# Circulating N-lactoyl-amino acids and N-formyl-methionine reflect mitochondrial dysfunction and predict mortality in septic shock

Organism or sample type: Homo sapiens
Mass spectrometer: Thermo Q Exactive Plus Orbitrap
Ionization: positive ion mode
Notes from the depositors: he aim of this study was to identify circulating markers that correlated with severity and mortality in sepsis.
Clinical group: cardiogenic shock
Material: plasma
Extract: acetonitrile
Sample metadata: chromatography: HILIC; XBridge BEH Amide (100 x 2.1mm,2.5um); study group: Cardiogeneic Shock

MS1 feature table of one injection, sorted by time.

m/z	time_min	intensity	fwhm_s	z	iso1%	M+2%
482.175	1.58	5.9e5	5	-	-	-
175.087	1.58	4.5e5	35	-	-	-
161.096	1.58	3.9e5	6	-	-	-
728.557	1.58	3.6e5	6	-	-	-
730.572	1.58	3.5e5	5	-	-	-
87.734	1.58	3.4e5	8	-	-	-
193.143	1.58	3.4e5	5	-	-	-
190.143	1.58	3.4e5	8	-	-	-
162.999	1.58	2.7e5	7	-	-	-
772.549	1.58	2.2e5	5	-	-	-
190.394	1.58	1.4e5	7	-	-	-
370.087	1.60	8.0e5	3	-	-	-
424.142	1.60	4.8e5	6	-	-	-
798.563	1.60	4.6e5	5	1	74	-
400.077	1.60	4.1e5	3	-	-	-
298.347	1.60	3.7e5	3	-	-	-
159.102	1.60	3.1e5	6	-	-	-
315.253	1.60	2.5e5	6	-	-	-
372.084	1.60	2.2e5	5	-	-	-
194.139	1.60	2.1e5	3	-	-	-
143.107	1.60	1.9e5	6	-	-	-
427.361	1.62	1.1e6	3	-	-	-
904.590	1.62	9.8e5	5	1	62	-
212.082	1.62	9.7e5	7	1	14	-
757.621	1.62	9.7e5	6	-	-	-
425.345	1.62	8.7e5	3	-	-	-
776.580	1.62	8.5e5	5	1	57	-
78.173	1.62	7.7e5	3	-	-	-
275.039	1.62	7.7e5	5	-	-	-
673.527	1.62	7.0e5	5	-	-	-
727.574	1.62	6.6e5	3	-	-	-
279.159	1.62	6.2e5	5	-	-	-
627.534	1.62	6.0e5	5	1	35	-
306.081	1.62	5.9e5	3	-	-	-
135.101	1.62	5.9e5	12	-	-	-
415.196	1.62	5.2e5	6	-	-	-
77.949	1.62	5.2e5	3	-	-	-
256.300	1.62	5.1e5	5	-	-	-
206.117	1.62	5.0e5	5	-	-	-
422.326	1.62	4.9e5	3	-	-	-
313.237	1.62	4.8e5	5	-	-	-
598.186	1.62	4.8e5	3	-	-	-
809.650	1.62	4.5e5	5	-	-	-
295.227	1.62	3.9e5	5	-	-	-
237.148	1.62	3.8e5	5	-	-	-
717.590	1.62	3.4e5	5	-	-	-
470.202	1.62	3.4e5	5	-	-	-
437.181	1.62	3.3e5	3	-	-	-
78.285	1.62	3.2e5	5	-	-	-
647.513	1.62	3.1e5	3	-	-	-
410.126	1.62	3.0e5	5	-	-	-
448.342	1.62	2.7e5	3	-	-	-
715.574	1.62	2.7e5	5	-	-	-
115.095	1.62	2.6e5	6	-	-	-
720.589	1.62	2.5e5	6	-	-	-
75.059	1.62	2.5e5	3	-	-	-
484.328	1.62	2.4e5	9	-	-	-
380.183	1.62	2.4e5	3	-	-	-
430.243	1.62	2.3e5	3	-	-	-
614.317	1.62	2.2e5	6	-	-	-
800.672	1.62	1.9e5	3	-	-	-
332.280	1.62	1.9e5	6	-	-	-
78.061	1.62	1.9e5	3	-	-	-
89.548	1.62	1.7e5	3	-	-	-
450.357	1.62	1.7e5	3	-	-	-
167.107	1.62	1.6e5	9	-	-	-
221.092	1.62	1.5e5	12	-	-	-
486.108	1.64	8.2e5	6	-	-	-
394.295	1.64	6.9e5	6	-	-	-
816.621	1.64	4.1e5	17	1	81	-
819.641	1.64	2.5e5	18	-	-	-
196.154	1.64	1.0e5	7	-	-	-
480.344	1.66	9.8e5	6	-	-	-
365.232	1.66	7.5e5	6	1	22	-
572.371	1.66	4.7e5	5	-	-	-
550.386	1.66	2.7e5	5	-	-	-
358.295	1.68	5.7e5	5	-	-	-
392.278	1.68	3.7e5	6	-	-	-
548.370	1.68	3.4e5	7	-	-	-
806.469	1.68	2.7e5	5	-	-	-
566.322	1.68	2.5e5	5	-	-	-
602.393	1.68	1.4e5	7	-	-	-
582.423	1.68	1.4e5	6	-	-	-
128.107	1.68	1.1e5	15	-	-	-
356.279	1.70	8.7e5	6	-	-	-
104.107	1.70	6.6e5	6	-	-	-
508.376	1.70	6.5e5	6	1	34	-
580.409	1.70	5.5e5	5	1	29	-
543.128	1.70	5.0e5	4	-	-	-
530.325	1.70	4.2e5	5	-	-	-
302.215	1.70	2.9e5	5	-	-	-
136.076	1.70	2.8e5	9	-	-	-
86.096	1.70	2.7e5	33	-	-	-
616.333	1.70	1.5e5	9	-	-	-
85.028	1.70	1.1e5	15	-	-	-
868.652	1.70	9.5e4	11	-	-	-
116.107	1.70	8.3e4	91	-	-	-
130.159	1.70	7.4e4	16	-	-	-
508.340	1.72	8.9e5	5	1	17	-
366.264	1.72	5.8e5	5	-	-	-
504.309	1.72	4.6e5	6	1	21	-
578.392	1.72	4.3e5	6	1	49	-
124.083	1.72	3.8e5	5	-	-	-
392.146	1.72	3.4e5	6	-	-	-
780.455	1.72	2.8e5	6	1	63	-
442.353	1.72	1.4e5	7	-	-	-
804.455	1.72	1.4e5	5	-	-	-
256.263	1.72	9.6e4	47	-	-	-
93.021	1.72	7.7e4	8	-	-	-
438.321	1.72	6.8e4	7	-	-	-
482.360	1.73	9.2e5	5	1	25	-
265.204	1.73	8.5e5	9	-	-	-
500.276	1.73	1.9e5	6	-	-	-
199.001	1.75	5.2e5	54	-	-	-
818.637	1.75	4.2e5	21	-	-	-
330.264	1.75	3.9e5	7	-	-	-
529.114	1.75	2.4e5	5	-	-	-
200.997	1.75	2.1e5	46	-	-	-
102.128	1.75	1.2e5	36	-	-	-
846.668	1.75	1.2e5	12	-	-	-
184.060	1.75	1.1e5	8	-	-	-
80.049	1.77	7.2e5	48	-	-	-
896.769	1.77	6.3e5	21	1	61	-
340.248	1.77	4.3e5	7	-	-	-
179.128	1.77	3.6e5	15	-	-	-
799.668	1.77	2.2e5	18	-	-	-
414.321	1.77	1.7e5	7	-	-	-
531.110	1.77	1.4e5	6	-	-	-
132.102	1.77	7.3e4	19	-	-	-
161.117	1.77	7.0e4	6	-	-	-
282.279	1.77	5.8e4	15	-	-	-
153.078	1.79	3.4e5	7	-	-	-
476.277	1.79	2.5e5	7	1	22	-
487.112	1.79	1.4e5	6	-	-	-
192.105	1.79	1.4e5	8	-	-	-
101.017	1.79	7.1e4	18	-	-	-
175.034	1.79	6.7e4	5	-	-	-
157.076	1.79	6.3e4	27	-	-	-
137.071	1.81	9.3e5	28	1	10	-
872.770	1.81	8.3e5	29	1	59	-
344.186	1.81	7.2e5	8	1	24	-
218.092	1.81	6.2e5	16	-	-	-
177.102	1.81	5.1e5	8	-	-	-
122.096	1.81	4.7e5	7	-	-	-
72.081	1.81	4.0e5	57	-	-	-
138.055	1.81	3.8e5	8	-	-	-
477.173	1.81	3.6e5	15	1	28	-
300.134	1.81	2.9e5	40	-	-	-
144.102	1.81	2.9e5	11	-	-	-
926.815	1.81	2.7e5	23	1	57	-
500.249	1.81	2.5e5	6	-	-	-
924.801	1.81	2.3e5	23	1	70	-
848.769	1.81	1.9e5	36	-	-	-
97.040	1.81	1.8e5	11	-	-	-
937.796	1.81	1.5e5	16	1	57	-
540.365	1.81	1.2e5	6	-	-	-
145.076	1.81	1.2e5	16	-	-	-
312.065	1.81	1.1e5	14	-	-	-
894.753	1.81	1.1e5	16	1	54	-
493.147	1.81	1.0e5	15	-	-	-
488.104	1.81	1.0e5	5	-	-	-
452.277	1.81	9.8e4	8	-	-	-
922.784	1.81	8.5e4	21	-	-	-
191.081	1.81	8.2e4	30	-	-	-
370.204	1.81	7.8e4	7	-	-	-
430.243	1.81	7.8e4	5	-	-	-
168.066	1.81	7.2e4	5	-	-	-
159.080	1.81	7.0e4	21	-	-	-
152.071	1.81	5.5e4	6	-	-	-
898.785	1.83	7.8e5	27	1	62	-
900.800	1.83	6.5e5	39	1	61	-
285.123	1.83	5.4e5	30	-	-	-
396.311	1.83	3.3e5	6	1	25	-
903.819	1.83	2.2e5	39	-	-	-
400.140	1.83	2.2e5	9	-	-	-
182.075	1.83	1.7e5	13	-	-	-
412.305	1.83	1.7e5	7	-	-	-
870.754	1.83	1.6e5	22	1	57	-
377.064	1.83	1.4e5	14	-	-	-
939.811	1.83	1.3e5	23	1	78	-
399.330	1.83	1.3e5	6	-	-	-
361.183	1.83	1.1e5	12	-	-	-
929.834	1.83	9.5e4	30	-	-	-
498.108	1.83	8.8e4	6	-	-	-
442.160	1.83	7.5e4	25	-	-	-
725.556	1.83	7.2e4	18	-	-	-
614.317	1.83	6.1e4	20	-	-	-
280.264	1.83	5.4e4	21	-	-	-
192.159	1.85	5.2e5	13	-	-	-
205.086	1.85	2.4e5	19	-	-	-
395.299	1.85	7.3e4	7	-	-	-
641.308	1.85	6.5e4	7	-	-	-
349.139	1.85	6.0e4	19	-	-	-
331.249	1.85	4.2e4	8	-	-	-
330.246	1.87	1.1e5	6	-	-	-
213.098	1.87	1.0e5	15	-	-	-
81.053	1.87	5.9e4	13	-	-	-
104.992	1.87	5.8e4	9	-	-	-
913.796	1.89	1.5e5	33	-	-	-
135.092	1.89	1.4e5	20	-	-	-
246.068	1.89	9.0e4	13	-	-	-
917.824	1.89	7.5e4	36	-	-	-
798.540	1.89	6.4e4	13	-	-	-
329.005	1.89	4.9e4	13	-	-	-
138.091	1.89	4.5e4	6	-	-	-
207.059	1.91	1.1e5	20	-	-	-
155.107	1.91	4.7e4	8	-	-	-
126.012	1.93	1.7e5	14	-	-	-
178.090	1.93	1.6e5	12	-	-	-
190.090	1.93	8.0e4	12	-	-	-
186.058	1.95	2.6e5	14	-	-	-
433.284	1.95	1.5e5	18	-	-	-
328.233	1.95	1.4e5	15	-	-	-
303.124	1.95	5.0e4	7	-	-	-
796.583	1.95	4.2e4	9	-	-	-
874.785	1.97	8.3e5	39	1	61	-
283.175	1.97	6.6e5	15	1	14	-
123.055	1.97	5.4e5	11	-	-	-
231.149	1.97	1.6e5	19	-	-	-
915.811	1.97	1.6e5	39	1	62	-
284.207	1.97	1.4e5	13	-	-	-
914.800	1.97	1.2e5	26	-	-	-
941.825	1.97	1.0e5	30	1	56	-
212.149	1.97	9.0e4	11	-	-	-
303.101	1.97	8.4e4	18	-	-	-
590.322	1.97	6.3e4	25	-	-	-
582.296	1.97	5.6e4	8	-	-	-
415.113	1.97	4.6e4	7	-	-	-
195.123	1.99	1.1e6	12	1	10	-
256.175	1.99	5.7e5	13	1	11	-
144.982	1.99	3.3e5	22	-	-	-
327.201	1.99	2.3e5	15	-	-	-
240.180	1.99	1.2e5	11	-	-	-
305.157	1.99	1.2e5	15	-	-	-
261.131	1.99	9.1e4	13	-	-	-
349.183	1.99	9.0e4	14	-	-	-
176.090	1.99	7.2e4	14	-	-	-
372.259	1.99	6.0e4	8	-	-	-
804.551	1.99	5.7e4	12	-	-	-
903.740	1.99	5.0e4	9	-	-	-
365.157	1.99	4.2e4	6	-	-	-
432.280	2.01	6.6e5	19	-	-	-
476.306	2.01	3.7e5	18	1	24	-
902.815	2.01	3.6e5	40	-	-	-
330.170	2.01	3.2e5	18	1	23	-
158.060	2.01	1.3e5	35	-	-	-
849.773	2.01	1.0e5	36	-	-	-
846.754	2.01	8.7e4	29	1	55	-
562.327	2.01	8.7e4	20	-	-	-
879.740	2.01	8.5e4	26	-	-	-
227.175	2.01	8.1e4	14	-	-	-
289.248	2.01	6.5e4	16	-	-	-
371.227	2.01	6.5e4	13	-	-	-
414.337	2.01	5.4e4	12	-	-	-
217.105	2.01	4.7e4	8	-	-	-
393.131	2.03	9.7e5	28	-	-	-
244.191	2.03	3.4e5	22	1	16	-
170.117	2.03	3.1e5	13	-	-	-
252.179	2.03	2.4e5	19	-	-	-
133.086	2.03	1.1e5	11	-	-	-
142.086	2.03	8.9e4	15	-	-	-
298.097	2.03	6.6e4	14	-	-	-
313.154	2.03	6.3e4	18	-	-	-
877.725	2.03	6.0e4	15	-	-	-
605.236	2.03	5.7e4	11	-	-	-
359.124	2.03	5.3e4	15	-	-	-
178.035	2.03	4.3e4	14	-	-	-
151.096	2.05	7.1e5	13	1	7	-
168.123	2.05	2.0e5	11	-	-	-
928.830	2.05	1.5e5	32	-	-	-
173.071	2.05	1.3e5	41	-	-	-
89.060	2.05	1.1e5	13	-	-	-
207.110	2.05	1.0e5	12	-	-	-
564.358	2.05	7.8e4	21	-	-	-
586.273	2.05	7.3e4	13	-	-	-
159.113	2.05	5.3e4	13	-	-	-
126.091	2.07	4.3e5	13	-	-	-
226.180	2.07	3.1e5	23	1	14	-
243.182	2.07	3.0e5	14	-	-	-
582.245	2.07	2.7e5	41	-	-	-
904.590	2.07	2.5e5	11	1	67	36
125.107	2.07	1.6e5	13	-	-	-
627.534	2.07	1.6e5	12	1	42	-
143.118	2.07	1.1e5	13	-	-	-
173.078	2.07	9.8e4	9	-	-	-
230.186	2.07	8.7e4	13	-	-	-
887.564	2.07	8.6e4	5	-	-	-
464.181	2.07	7.2e4	17	-	-	-
498.108	2.07	6.5e4	5	-	-	-
346.286	2.07	5.8e4	22	-	-	-
101.060	2.07	5.4e4	8	-	-	-
243.055	2.09	1.1e6	36	1	11	6
399.139	2.09	2.2e5	27	-	-	-
223.144	2.09	1.1e5	14	-	-	-
85.028	2.09	8.4e4	14	-	-	-
415.113	2.09	6.9e4	12	-	-	-
909.545	2.09	6.8e4	6	-	-	-
804.455	2.09	6.5e4	10	-	-	-
79.021	2.09	5.6e4	7	-	-	-
212.118	2.11	4.4e5	18	1	15	-
378.160	2.11	2.3e5	27	-	-	-
261.065	2.11	1.9e5	36	-	-	-
342.169	2.11	9.0e4	15	-	-	-
416.206	2.11	6.5e4	19	-	-	-
98.060	2.11	6.1e4	9	-	-	-
400.233	2.13	5.0e5	17	1	24	-
780.455	2.13	2.0e5	17	-	-	-
585.268	2.13	1.7e5	26	-	-	-
126.066	2.13	1.3e5	16	-	-	-
95.049	2.13	9.4e4	28	-	-	-
878.808	2.13	9.2e4	33	-	-	-
346.067	2.13	9.1e4	12	-	-	-
173.129	2.13	7.3e4	12	-	-	-
314.147	2.13	7.3e4	37	-	-	-
374.207	2.14	3.4e5	30	-	-	-
480.344	2.14	2.8e5	26	1	25	-
193.097	2.14	2.7e5	14	-	-	-
659.291	2.14	2.2e5	28	-	-	-
337.164	2.14	1.6e5	28	-	-	-
904.827	2.14	1.2e5	37	1	58	-
615.244	2.14	6.9e4	40	-	-	-
495.105	2.14	5.7e4	21	-	-	-
514.228	2.16	9.1e4	28	-	-	-
254.085	2.18	8.3e4	27	-	-	-
336.055	2.18	6.0e4	21	-	-	-
333.144	2.20	8.3e5	22	1	21	-
570.356	2.20	5.7e5	27	1	31	-
302.215	2.20	3.0e5	26	1	18	-
104.071	2.20	2.8e5	12	-	-	-
520.372	2.20	1.2e5	22	-	-	-
284.132	2.20	1.1e5	22	-	-	-
85.028	2.20	1.0e5	6	-	-	-
395.129	2.20	9.3e4	21	-	-	-
850.782	2.20	9.2e4	35	-	-	-
550.387	2.20	8.7e4	18	-	-	-
548.370	2.20	7.5e4	20	-	-	-
195.113	2.20	7.4e4	12	-	-	-
120.081	2.20	7.1e4	31	-	-	-
271.242	2.20	6.3e4	8	-	-	-
660.293	2.20	6.1e4	21	-	-	-
536.371	2.20	5.9e4	12	-	-	-
194.104	2.20	5.4e4	5	-	-	-
167.074	2.20	4.8e4	7	-	-	-
299.196	2.20	4.6e4	12	-	-	-
372.174	2.22	5.2e5	23	1	16	-
496.378	2.22	4.1e5	27	-	-	-
394.135	2.22	2.0e5	29	-	-	-
545.125	2.22	1.8e5	19	-	-	-
429.073	2.22	1.4e5	21	-	-	-
572.371	2.22	1.2e5	26	-	-	-
522.388	2.22	1.2e5	22	-	-	-
220.060	2.22	1.1e5	16	-	-	-
384.080	2.22	9.5e4	22	-	-	-
478.197	2.22	9.5e4	21	-	-	-
164.074	2.22	8.7e4	12	-	-	-
598.265	2.22	7.4e4	21	-	-	-
598.316	2.22	7.3e4	12	-	-	-
348.274	2.22	6.5e4	7	-	-	-
504.342	2.22	6.5e4	8	-	-	-
318.142	2.22	5.8e4	14	-	-	-
150.027	2.22	5.3e4	27	-	-	-
213.098	2.22	4.7e4	14	-	-	-
149.096	2.24	7.5e5	23	-	-	-
130.159	2.24	5.3e5	14	-	-	-
566.321	2.24	2.6e5	27	1	29	-
417.231	2.24	1.7e5	23	-	-	-
520.380	2.24	1.5e5	26	-	-	-
522.396	2.24	1.4e5	26	-	-	-
170.100	2.24	1.4e5	19	-	-	-
261.123	2.24	1.4e5	22	-	-	-
352.165	2.24	1.3e5	29	-	-	-
600.281	2.24	9.9e4	46	-	-	-
341.252	2.24	9.9e4	24	-	-	-
212.164	2.24	9.3e4	16	-	-	-
496.399	2.24	9.0e4	23	-	-	-
505.312	2.24	8.6e4	17	-	-	-
350.071	2.24	8.5e4	27	-	-	-
463.205	2.24	7.8e4	19	-	-	-
352.068	2.24	7.4e4	14	-	-	-
316.267	2.24	7.3e4	19	-	-	-
181.170	2.24	6.9e4	19	-	-	-
621.288	2.24	6.7e4	28	-	-	-
440.337	2.24	6.5e4	13	-	-	-
128.107	2.24	5.9e4	21	-	-	-
130.587	2.24	4.2e4	7	-	-	-
98.071	2.24	4.1e4	13	-	-	-
335.149	2.26	6.3e5	25	-	-	-
580.409	2.26	2.3e5	24	1	30	-
413.228	2.26	2.2e5	19	-	-	-
574.317	2.26	1.7e5	28	-	-	-
154.063	2.26	1.6e5	14	-	-	-
582.423	2.26	1.0e5	29	-	-	-
602.392	2.26	8.5e4	9	-	-	-
329.252	2.26	8.0e4	24	-	-	-
317.056	2.26	6.5e4	41	-	-	-
194.066	2.28	7.9e5	30	-	-	-
428.069	2.28	7.0e5	22	-	-	-
658.287	2.28	5.6e5	29	-	-	-
486.197	2.28	4.7e5	33	-	-	-
316.241	2.28	2.7e5	30	-	-	-
